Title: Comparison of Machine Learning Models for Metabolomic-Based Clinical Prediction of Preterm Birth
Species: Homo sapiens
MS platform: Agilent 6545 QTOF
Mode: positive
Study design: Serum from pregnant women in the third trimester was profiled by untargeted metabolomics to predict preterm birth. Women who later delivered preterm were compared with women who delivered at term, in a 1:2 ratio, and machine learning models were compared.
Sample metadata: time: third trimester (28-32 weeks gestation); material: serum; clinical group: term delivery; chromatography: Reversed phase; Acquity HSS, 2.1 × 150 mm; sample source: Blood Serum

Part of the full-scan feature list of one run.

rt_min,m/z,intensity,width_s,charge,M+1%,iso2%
1.25,137.045,3.3e4,3,-,-,-
1.25,136.075,3.2e4,3,1,6,-
1.25,130.050,2.1e4,3,1,5,-
1.25,165.054,2.0e4,3,1,7,-
1.25,215.016,1.8e4,3,1,5,-
1.25,276.216,1.5e4,4,1,10,-
1.25,133.032,1.5e4,3,1,5,4
1.25,129.052,1.4e4,8,-,-,-
1.25,229.154,1.1e4,6,1,10,-
1.25,123.043,1.0e4,3,1,6,-
1.25,173.091,7.8e3,5,-,-,-
1.25,198.074,7.0e3,6,1,9,-
1.25,113.107,6.9e3,3,1,8,-
1.25,216.159,6.8e3,5,1,11,-
1.25,208.154,5.4e3,3,-,-,-
1.25,119.049,5.2e3,3,1,9,-
1.25,174.113,4.5e3,4,-,-,-
1.25,147.044,4.0e3,3,-,-,-
1.26,156.138,2.3e4,5,1,7,-
1.26,291.104,1.2e4,4,1,8,-
1.26,294.154,6.6e3,4,1,10,-
1.26,213.123,5.9e3,4,-,-,-
1.26,263.109,5.1e3,8,1,15,-
1.26,220.118,4.3e3,4,1,9,-
1.28,187.057,9.5e3,8,1,8,-
1.28,132.102,3.8e5,6,1,4,-
1.28,86.096,4.4e4,5,1,7,-
1.29,221.033,3.7e3,8,-,-,-
1.30,135.003,6.1e3,10,-,-,-
1.32,171.063,1.6e5,8,1,4,-
1.33,154.047,4.4e3,6,-,-,-
1.38,112.028,3.7e4,14,-,-,-
1.39,261.094,8.5e3,12,-,-,-
1.41,157.047,3.0e4,6,1,5,-
1.43,269.054,3.8e3,26,1,10,-
1.45,158.964,5.3e3,13,-,-,-
1.45,173.078,9.6e3,16,1,7,-
1.53,132.103,9.1e5,7,1,5,-
1.53,86.097,9.7e4,6,1,5,-
1.56,212.089,1.7e4,7,1,6,-
1.57,108.042,1.1e4,6,1,4,-
1.58,175.048,8.5e3,6,-,-,-
1.59,229.155,5.3e3,12,-,-,-
1.60,245.099,4.0e4,9,1,6,-
1.62,203.008,2.5e4,5,-,-,-
1.62,177.007,1.4e4,54,1,4,-
1.65,203.089,4.9e3,6,1,6,-
1.68,228.084,1.2e4,6,-,-,-
1.70,185.078,7.8e3,5,1,7,-
1.71,172.097,6.5e3,4,1,8,-
1.71,116.070,4.4e3,6,-,-,-
1.72,215.053,2.3e4,6,1,6,-
1.75,157.083,7.4e3,5,1,6,-
1.75,212.089,7.4e3,6,-,-,-
1.75,213.073,6.9e3,6,1,9,-
1.75,113.963,4.1e3,123,-,-,-
1.77,155.068,6.6e3,5,-,-,-
1.78,149.019,1.2e4,4,1,4,-
1.78,154.047,1.2e4,5,1,5,-
1.81,235.048,5.6e3,8,-,-,-
1.81,173.079,3.7e5,6,1,4,-
1.82,141.958,4.5e3,105,-,-,-
1.86,143.068,4.4e3,5,-,-,-
1.90,118.086,9.3e3,11,-,-,-
1.93,289.089,2.1e4,6,-,-,-
1.93,231.084,5.3e3,6,1,8,-
1.96,185.079,6.5e4,6,1,5,1
1.97,169.048,7.4e4,5,1,4,-
1.97,167.032,1.4e4,7,1,6,-
1.97,191.029,9.4e3,5,1,5,-
1.98,140.069,4.4e4,10,-,-,-
1.98,212.089,2.4e4,6,1,7,-
1.99,247.072,4.0e3,6,1,8,-
2.04,245.099,3.4e4,7,1,6,-
2.05,100.112,8.0e4,4,1,4,-
2.09,199.058,5.3e3,7,1,9,-
2.15,187.094,3.8e3,5,-,-,-
2.18,189.102,3.4e4,7,1,9,-
2.18,231.084,4.5e3,7,-,-,-
2.22,161.019,5.4e3,5,1,7,-
2.27,171.063,5.2e3,6,1,7,-
2.28,213.073,5.3e3,8,-,-,-
2.30,143.068,5.5e3,6,-,-,-
2.35,186.113,8.3e4,4,1,5,-
2.38,245.099,5.7e4,9,1,5,1
2.43,157.083,9.1e3,6,-,-,-
2.45,138.091,1.2e4,6,1,6,-
2.47,194.079,5.0e4,17,-,-,-
2.47,187.094,1.9e4,6,1,5,-
2.49,121.051,4.0e4,1,-,-,-
2.51,305.146,1.1e4,15,-,-,-
2.53,103.055,4.1e4,6,1,6,-
2.53,323.157,6.5e3,5,1,12,-
2.54,166.087,9.1e5,6,1,9,-
2.54,120.081,5.0e5,6,1,7,-
2.54,131.049,4.4e3,6,-,-,-
2.55,107.049,4.6e3,5,1,8,-
2.55,168.092,3.9e3,6,-,-,-
2.59,189.043,3.9e3,5,-,-,-
2.61,227.089,5.7e3,17,1,9,-
2.64,122.058,9.1e4,6,1,3,-
2.64,100.076,1.6e5,6,1,3,-
2.65,199.058,4.2e3,8,-,-,-
2.66,213.073,3.4e4,7,1,5,-
2.68,132.102,3.5e4,7,1,5,-
2.69,90.091,3.8e3,7,-,-,-
2.70,154.085,2.0e5,7,1,5,-
2.72,192.063,8.3e3,6,-,-,-
2.77,89.507,5.1e3,162,-,-,-
2.78,183.063,3.4e4,4,1,5,-
2.80,168.063,5.9e3,4,1,8,-
2.84,201.110,1.4e5,4,1,5,1
2.87,100.076,6.5e3,5,1,6,-
2.87,171.063,3.8e3,4,-,-,-
2.88,201.074,7.0e3,5,1,7,-
2.91,132.004,3.7e3,179,-,-,-
2.93,184.170,2.3e4,4,1,7,-
2.93,102.092,3.9e3,4,-,-,-
2.95,157.084,1.5e5,4,1,4,1
2.96,217.105,4.9e5,4,1,7,1
2.96,195.123,5.0e3,3,1,8,-
2.96,138.052,4.8e3,5,1,8,-
2.97,239.138,1.1e4,9,1,10,-
3.01,187.094,1.6e4,4,1,6,-
3.01,171.063,6.8e3,5,-,-,-
3.02,185.042,7.3e3,3,1,7,-
3.04,125.986,4.3e3,180,-,-,-
3.06,168.064,4.8e3,4,1,7,-
3.07,268.115,8.1e3,4,1,10,-
3.07,170.118,1.5e4,3,1,10,-
3.08,171.099,9.8e3,3,1,5,-
3.08,181.072,6.7e3,3,1,17,26
3.08,185.078,4.3e3,4,1,9,-
3.08,431.225,4.2e3,3,-,-,-
3.09,301.125,2.0e4,3,1,8,2
3.09,166.085,4.6e3,4,1,9,-
3.12,197.079,2.0e4,4,1,6,-
3.12,201.110,3.5e5,4,1,5,1
3.13,231.170,5.1e4,3,1,8,1
3.14,157.084,2.4e5,5,1,4,-
3.14,219.054,4.8e3,5,1,9,-
3.15,243.083,3.9e3,6,1,11,-
3.18,195.110,6.5e3,3,1,9,-
3.18,185.042,1.5e4,4,1,6,-
3.19,213.073,3.9e3,4,1,9,-
3.19,258.206,6.2e3,3,1,14,-
3.20,302.196,1.9e4,3,1,12,-
3.20,376.232,1.7e4,3,1,13,3
3.20,207.110,4.4e4,3,1,7,-
3.22,223.058,1.7e4,4,1,8,-
3.25,239.139,1.1e4,4,1,10,-
3.25,215.089,5.1e3,3,1,8,-
3.25,268.115,3.7e3,5,1,11,-
3.26,187.095,1.2e5,3,1,4,1
3.26,169.084,1.9e4,3,1,5,-
3.26,140.143,7.7e3,4,1,8,-
3.29,229.068,3.0e4,3,1,6,-
3.29,332.206,2.0e4,3,1,12,-
3.31,258.170,6.3e3,3,1,11,-
3.31,199.094,6.2e3,9,1,8,-
3.32,211.094,6.2e3,12,-,-,-
3.32,181.083,5.3e3,4,-,-,-
3.35,305.147,1.5e4,10,1,11,2
3.36,185.079,3.6e4,3,1,5,-
3.36,207.060,1.4e4,3,1,5,-
3.36,127.075,8.5e3,4,1,8,-
3.36,247.049,4.1e3,3,1,8,-
3.38,224.090,9.4e4,3,1,7,1
3.38,243.183,1.6e4,3,2,24,-
3.38,485.357,5.5e3,3,1,23,-
3.39,197.079,4.6e4,3,1,5,-
3.40,303.141,1.9e4,3,1,9,-
3.40,223.108,8.0e3,3,-,-,-
3.41,261.131,1.1e5,3,1,7,-
3.41,293.147,4.4e3,5,1,17,-
3.42,157.084,5.0e5,3,1,5,-
3.42,227.088,8.7e3,4,1,8,-
3.42,135.102,4.2e3,3,-,-,-
3.44,183.063,1.3e4,5,1,6,-
3.44,166.085,4.7e3,4,-,-,-
3.45,263.137,2.5e4,3,1,8,-
3.45,181.072,4.8e3,4,-,-,-
3.46,205.098,5.4e5,4,1,10,1
3.46,434.226,7.1e4,3,1,14,2
3.46,221.170,1.5e4,4,2,26,-
3.46,159.091,1.2e4,3,1,11,-
3.46,144.081,1.2e4,3,1,10,-
3.46,170.060,5.0e3,3,-,-,-
3.47,188.071,5.4e5,3,1,9,1
3.47,416.215,1.0e5,8,1,15,-
3.47,146.060,1.7e4,3,1,7,-
3.47,118.065,1.1e4,3,1,8,-
3.47,132.081,8.6e3,3,1,8,-
3.47,209.078,4.4e3,4,-,-,-
3.47,390.199,4.3e3,3,1,20,-
3.48,372.188,5.6e3,15,-,-,-
3.48,229.104,4.6e3,4,1,12,-
3.49,223.058,7.5e3,3,-,-,-
3.50,305.157,8.8e4,3,1,8,1
3.50,219.110,9.6e3,3,1,10,-
3.51,183.099,6.7e3,4,1,8,-
3.52,231.120,1.1e4,3,1,9,-
3.54,241.104,6.9e3,6,1,13,-
3.54,217.098,5.4e3,3,1,11,-
3.55,199.157,9.0e3,3,2,21,-
3.55,231.170,3.9e3,3,1,12,-
3.55,506.246,3.7e3,3,1,23,-
3.56,144.175,1.2e4,4,1,8,-
3.56,432.209,4.2e3,5,1,21,-
3.57,175.034,6.3e4,3,1,4,-
3.57,169.017,1.2e4,4,1,6,-
3.57,305.096,1.1e4,3,1,11,-
3.57,153.052,8.5e3,3,1,6,-
3.57,327.078,8.0e3,3,1,10,-
3.57,113.060,6.3e3,3,1,9,-
3.57,105.526,6.2e3,4,-,-,-
3.57,150.044,5.3e3,3,2,14,-
3.58,227.089,9.7e4,4,1,5,-
3.58,261.123,6.0e3,4,1,12,-
3.59,241.155,6.8e4,3,1,9,1
3.59,151.033,3.1e4,3,1,6,3
3.59,251.175,2.7e4,3,1,10,-
3.59,103.089,2.1e4,3,-,-,-
3.59,300.217,1.9e4,3,1,13,-
3.59,121.089,1.7e4,3,1,8,-
3.59,126.091,6.3e3,3,-,-,-
3.61,201.110,2.7e4,6,1,5,-
3.61,154.084,4.2e3,3,-,-,-
3.62,181.084,1.7e4,3,-,-,-
3.62,239.089,5.9e3,3,1,9,-
3.62,219.110,4.4e3,3,1,11,-
3.63,199.094,6.5e3,4,1,8,-
3.63,183.063,6.3e3,3,1,8,-
3.67,114.092,3.3e5,3,1,4,-
3.67,136.074,1.4e5,3,1,4,-
3.67,379.193,9.7e4,3,1,11,1
3.67,102.092,5.2e3,6,-,-,-
3.67,249.157,4.6e3,2,1,9,-
3.67,97.036,3.9e3,3,-,-,-
3.69,255.170,5.3e3,3,-,-,-
3.70,277.152,9.0e4,3,1,9,1
3.70,256.191,2.1e4,3,1,11,-
3.71,305.157,5.4e4,3,1,8,1
3.71,213.110,1.2e4,3,1,8,-
3.71,195.099,9.2e3,3,1,7,-
3.72,231.120,8.4e3,3,1,9,-
3.73,141.091,8.2e4,3,1,6,-
3.73,101.531,1.6e4,3,-,-,-
3.73,123.081,1.4e4,3,1,7,-
3.73,95.086,1.2e4,3,1,7,-
3.73,122.044,4.4e3,4,-,-,-
3.73,163.073,6.5e3,4,1,8,-
3.73,200.164,6.0e3,3,1,12,-
3.73,225.043,5.7e3,3,1,9,-
3.73,131.049,4.3e3,4,-,-,-
3.74,227.089,4.2e4,3,1,6,-
3.76,374.204,3.3e4,3,1,13,1
3.76,249.157,3.7e3,3,1,12,-
3.77,261.121,6.5e4,3,1,9,1
3.78,233.126,6.5e3,3,1,11,-
3.79,225.110,1.1e4,10,1,10,-
3.79,190.084,4.0e3,3,1,11,-
3.81,545.293,4.6e3,6,-,-,-
3.82,453.245,2.8e4,3,2,42,-
3.82,528.286,6.5e3,7,-,-,-
3.82,178.084,4.3e3,3,-,-,-
3.82,196.040,6.8e3,3,1,7,-
3.82,430.230,6.7e3,10,1,19,4
3.83,229.104,5.0e3,4,1,9,-
3.83,130.159,1.1e5,3,1,5,-
3.83,527.283,3.3e4,6,-,-,-
3.83,179.068,1.3e4,4,1,7,-
3.83,271.115,9.0e3,5,-,-,-
3.84,211.094,3.1e4,4,1,6,-
3.84,239.089,1.1e4,4,1,8,-
3.86,209.079,2.0e4,3,1,7,-
3.86,275.146,1.0e4,4,1,11,-
3.88,202.180,1.2e5,3,1,7,-
3.89,212.128,1.1e4,5,1,10,-
3.89,253.154,5.5e3,3,1,11,-
3.89,242.175,4.2e3,4,1,15,-
3.89,193.047,3.8e3,4,1,10,-
3.90,181.084,4.0e3,7,-,-,-
3.92,201.110,5.3e4,3,1,5,-
3.93,374.204,5.6e3,3,1,17,-
3.93,316.212,2.4e5,3,1,13,1
3.93,125.060,6.4e3,3,1,6,-
3.94,234.111,3.8e5,6,1,10,1
3.95,349.183,3.3e4,3,1,10,2
3.95,239.126,1.8e4,3,1,8,-
3.95,122.060,1.7e4,3,1,6,-
3.96,277.152,2.0e4,3,1,11,-
3.96,192.064,4.0e3,3,1,9,-
3.97,291.167,6.4e3,3,1,12,-
3.98,261.121,4.7e4,3,1,9,-
3.98,515.282,4.7e3,6,1,22,-
3.99,223.094,1.8e4,7,1,9,-
3.99,217.097,5.5e3,3,1,13,-
4.00,195.090,4.2e4,3,1,6,-
4.00,175.034,5.5e3,5,-,-,-
4.00,656.361,5.9e3,11,1,29,-
4.03,245.135,8.5e3,5,1,10,-
4.03,154.123,2.2e4,3,1,8,-
4.04,197.079,3.6e4,3,1,6,-
4.04,638.352,2.8e4,11,1,25,-
4.04,156.081,8.9e3,4,-,-,-
4.04,275.146,1.9e4,3,1,9,-
4.05,167.068,3.7e3,3,1,11,-
4.06,272.186,2.5e5,3,1,11,1
4.07,485.272,3.0e4,3,1,18,2
4.07,242.175,2.2e4,3,1,10,-
4.07,195.099,3.6e4,3,-,-,-
4.08,182.079,2.3e4,5,1,7,-
4.09,299.146,7.6e3,6,1,10,-
4.09,388.220,7.9e4,3,1,13,1
4.09,209.079,6.7e3,4,1,8,-
4.09,185.078,3.8e3,9,1,12,-
4.10,213.110,1.9e5,5,1,7,-
4.10,319.172,5.3e3,3,1,14,-
4.11,171.100,2.3e4,5,1,5,-
4.11,541.298,6.8e3,18,1,26,-
4.12,317.206,9.8e3,3,1,13,-
4.13,265.121,1.5e4,3,1,8,-
4.14,193.083,4.4e3,4,1,11,-
4.15,393.209,3.1e4,3,1,11,2
4.15,344.194,6.0e3,7,-,-,-
4.16,245.186,5.6e3,3,1,12,-
4.17,388.221,2.0e5,3,1,16,1
4.17,366.237,8.9e3,3,1,14,-
4.18,213.073,4.4e3,3,1,8,-
4.19,539.269,6.9e3,3,2,52,-
4.21,215.126,7.6e5,6,1,8,1
4.21,116.049,8.1e3,5,-,-,-
4.23,239.125,3.3e4,3,1,7,1
4.23,596.341,2.2e4,4,-,-,-
4.23,269.135,6.7e3,3,1,11,-
4.24,603.790,2.3e4,3,2,60,-
4.24,402.235,5.8e3,3,1,22,-
4.25,510.758,1.4e4,3,2,44,-
4.25,749.420,3.2e4,10,1,32,9
4.25,277.096,1.7e4,5,1,8,-
4.26,767.430,9.3e3,6,1,32,7
4.26,652.367,7.2e3,15,1,31,9
4.26,675.817,1.4e4,3,2,64,-
4.27,632.300,7.1e3,3,2,67,-
4.28,223.144,5.8e3,3,1,11,-
4.29,289.161,1.2e4,5,1,9,-
4.29,319.172,6.3e4,3,1,9,1
4.29,186.149,4.6e3,3,1,9,-
4.30,175.034,5.7e3,5,1,6,-
4.30,256.190,6.6e3,3,1,13,-
4.30,211.094,5.4e3,5,1,10,-
4.30,238.180,4.2e3,3,1,13,-
4.31,234.110,2.0e4,3,1,9,-
4.31,237.110,3.5e4,4,1,8,-
4.31,596.341,2.9e4,4,1,24,4
4.32,437.235,2.5e4,3,1,12,3
4.33,860.488,2.0e4,10,-,-,-
4.34,174.068,9.4e3,3,1,9,27
4.35,733.330,1.5e4,3,2,72,-
4.35,251.125,7.3e3,3,1,11,-
4.35,156.081,1.2e4,4,-,-,-
4.35,861.491,7.5e3,11,1,27,9
4.35,878.498,5.7e3,11,1,41,-
4.37,196.095,8.3e3,4,1,8,-
4.39,253.104,6.2e3,7,1,11,-
4.39,763.435,5.2e3,16,1,40,-
4.40,499.289,1.0e5,10,1,21,-
4.42,402.235,8.1e3,3,1,17,-
4.42,477.306,4.0e3,9,1,22,-
4.42,111.117,5.5e3,3,1,7,-
4.42,223.094,5.2e3,5,-,-,-
4.45,275.136,6.1e3,3,1,14,-
4.46,707.409,2.1e4,6,1,29,5
4.46,971.556,9.7e3,11,1,45,15
4.46,455.262,6.2e3,5,-,-,-
4.47,481.261,1.8e4,3,1,15,-
4.49,245.136,3.5e4,3,1,6,1
4.50,363.199,9.6e4,3,1,10,1
4.50,358.242,6.1e3,3,1,13,-
4.50,197.079,4.6e4,3,1,6,-
4.50,241.104,5.0e3,5,1,11,-
4.51,333.188,8.6e3,5,1,11,-
4.52,818.477,1.2e4,7,1,35,8
4.54,199.094,5.2e4,4,1,4,-
4.54,513.303,8.0e3,10,1,22,5
4.54,259.151,6.2e3,10,-,-,-
4.54,566.330,4.1e3,11,1,35,12
4.55,279.170,3.1e4,3,1,12,1
4.56,235.094,3.2e4,7,1,7,-
4.57,248.126,4.4e3,3,1,15,-
4.57,610.358,1.7e5,4,1,29,3
4.57,386.204,4.5e3,4,1,19,-
4.57,588.374,3.7e3,4,1,33,-
4.58,211.094,6.4e3,4,-,-,-
4.60,239.126,3.0e4,4,1,9,1
4.60,257.136,8.3e3,3,1,10,-
4.60,525.287,1.2e4,3,1,17,-
4.60,929.545,5.2e3,12,1,46,-
4.62,177.101,7.4e5,4,1,8,-
